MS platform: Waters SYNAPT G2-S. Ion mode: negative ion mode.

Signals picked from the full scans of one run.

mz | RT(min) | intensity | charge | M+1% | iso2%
183.0293 | 1.30 | 6.8e5 | - | - | -
232.8834 | 1.33 | 1.3e6 | - | - | -
215.1031 | 1.33 | 1.2e6 | - | - | -
488.7566 | 1.33 | 9.1e5 | - | - | -
352.8369 | 1.33 | 7.5e5 | - | - | -
194.0485 | 1.36 | 2.6e6 | - | - | -
147.0659 | 1.36 | 1.0e6 | - | - | -
472.7825 | 1.36 | 8.8e5 | - | - | -
190.0170 | 1.36 | 7.1e5 | - | - | -
608.7046 | 1.36 | 5.8e5 | 1 | 10 | 45
277.0029 | 1.40 | 5.7e6 | 1 | 10 | 7
216.9096 | 1.40 | 2.7e6 | - | - | -
428.0423 | 1.40 | 1.5e6 | 1 | 20 | 14
323.0899 | 1.40 | 8.4e5 | - | - | -
509.0730 | 1.40 | 6.6e5 | - | - | -
336.8588 | 1.44 | 6.2e5 | - | - | -
235.0342 | 1.44 | 5.9e5 | - | - | -
340.1020 | 1.48 | 1.4e6 | 1 | 27 | -
160.0070 | 1.48 | 9.5e5 | - | - | -
249.0062 | 1.51 | 1.6e6 | - | - | -
314.8686 | 1.51 | 7.8e5 | 1 | 16 | 30
463.1007 | 1.51 | 6.6e5 | 1 | 23 | -
224.0570 | 1.51 | 6.1e5 | - | - | -
258.9912 | 1.55 | 7.1e6 | 1 | 10 | -
244.9984 | 1.55 | 6.6e5 | - | - | -
218.9964 | 1.58 | 3.0e6 | - | - | -
221.0075 | 1.58 | 6.8e5 | - | - | -
160.9911 | 1.65 | 5.3e7 | 1 | 6 | 5
227.9964 | 1.65 | 2.1e6 | 1 | 11 | -
194.9322 | 1.65 | 8.8e5 | - | - | -
442.1115 | 1.65 | 6.6e5 | - | - | -
203.0014 | 1.71 | 2.5e6 | 1 | 10 | -
229.1180 | 1.71 | 6.9e5 | - | - | -
343.0659 | 1.71 | 6.3e5 | - | - | -
188.0923 | 1.75 | 2.4e6 | 1 | 10 | -
291.0166 | 1.75 | 1.8e6 | - | - | -
144.0664 | 1.79 | 2.1e6 | 1 | 7 | -
188.0023 | 1.86 | 9.8e5 | - | - | -
484.0833 | 1.86 | 6.3e5 | - | - | -
246.9910 | 1.89 | 5.5e6 | - | - | -
167.0347 | 1.89 | 1.3e6 | - | - | -
248.0012 | 1.89 | 1.2e6 | - | - | -
220.0639 | 1.89 | 9.0e5 | - | - | -
232.9759 | 1.93 | 1.7e6 | - | - | -
230.0123 | 1.93 | 5.7e5 | - | - | -
263.0218 | 1.96 | 1.8e7 | 1 | 11 | 6
204.0322 | 1.96 | 9.9e5 | - | - | -
183.0301 | 1.96 | 8.1e5 | 1 | 9 | -
287.9791 | 1.96 | 7.2e5 | - | - | -
260.0195 | 1.96 | 5.9e5 | - | - | -
168.0305 | 2.00 | 1.5e7 | 1 | 8 | 1
194.9274 | 2.00 | 7.0e5 | - | - | -
124.0403 | 2.00 | 5.8e5 | - | - | -
380.0612 | 2.03 | 1.6e7 | 1 | 17 | 3
478.0278 | 2.03 | 6.8e6 | 1 | 18 | 9
324.0924 | 2.03 | 3.8e6 | 1 | 12 | 3
422.0592 | 2.03 | 3.4e6 | 1 | 16 | 9
404.0473 | 2.03 | 2.1e6 | 1 | 14 | 8
263.0757 | 2.03 | 2.0e6 | 1 | 11 | -
214.0714 | 2.03 | 1.3e6 | 1 | 11 | -
500.0069 | 2.03 | 6.8e5 | 1 | 23 | -
167.0411 | 2.06 | 8.3e5 | - | - | -
531.9461 | 2.06 | 6.5e5 | 1 | 23 | 20
261.0067 | 2.10 | 1.9e7 | 1 | 11 | -
181.0500 | 2.10 | 1.4e6 | 1 | 10 | -
373.1124 | 2.14 | 2.8e6 | 1 | 17 | 4
233.0104 | 2.14 | 1.9e6 | 1 | 10 | 7
206.9959 | 2.21 | 2.0e6 | 1 | 7 | -
244.0274 | 2.21 | 1.8e6 | - | - | -
274.0014 | 2.21 | 5.8e5 | - | - | -
346.8156 | 2.24 | 9.8e5 | - | - | -
287.1237 | 2.28 | 2.3e6 | 1 | 13 | -
385.0910 | 2.28 | 2.3e6 | 1 | 19 | 9
365.0157 | 2.31 | 9.5e5 | 1 | 17 | -
146.0816 | 2.31 | 7.8e5 | - | - | -
218.1027 | 2.35 | 2.2e7 | 1 | 10 | 1
338.0512 | 2.35 | 1.3e6 | - | - | -
316.0786 | 2.35 | 1.2e6 | 1 | 14 | -
467.9586 | 2.35 | 8.0e5 | 1 | 16 | 19
298.0592 | 2.35 | 7.2e5 | - | - | -
369.9886 | 2.35 | 6.4e5 | 1 | 15 | 17
174.0767 | 2.38 | 2.7e6 | 1 | 8 | -
231.0318 | 2.38 | 1.4e6 | 1 | 13 | -
258.0432 | 2.38 | 6.9e5 | - | - | -
232.9758 | 2.45 | 1.8e7 | 1 | 8 | 5
153.0189 | 2.45 | 2.0e6 | 1 | 7 | -
279.9949 | 2.45 | 1.1e6 | 1 | 13 | 11
371.0966 | 2.49 | 5.8e5 | 1 | 18 | -
216.9808 | 2.53 | 3.3e6 | 1 | 9 | 8
204.9810 | 2.59 | 1.2e6 | 1 | 8 | -
202.0178 | 2.73 | 6.7e5 | - | - | -
231.9921 | 2.73 | 6.0e5 | - | - | -
383.0800 | 2.76 | 2.7e6 | 1 | 20 | -
208.0647 | 2.76 | 1.7e6 | 1 | 9 | 6
153.0554 | 2.80 | 1.6e6 | 1 | 9 | -
382.0975 | 2.80 | 6.2e5 | - | - | -
233.0117 | 2.84 | 3.5e7 | 1 | 10 | 6
419.0641 | 2.94 | 8.8e5 | 1 | 18 | -
232.9695 | 2.98 | 2.6e6 | - | - | -
277.0378 | 3.04 | 6.8e6 | 1 | 11 | 6
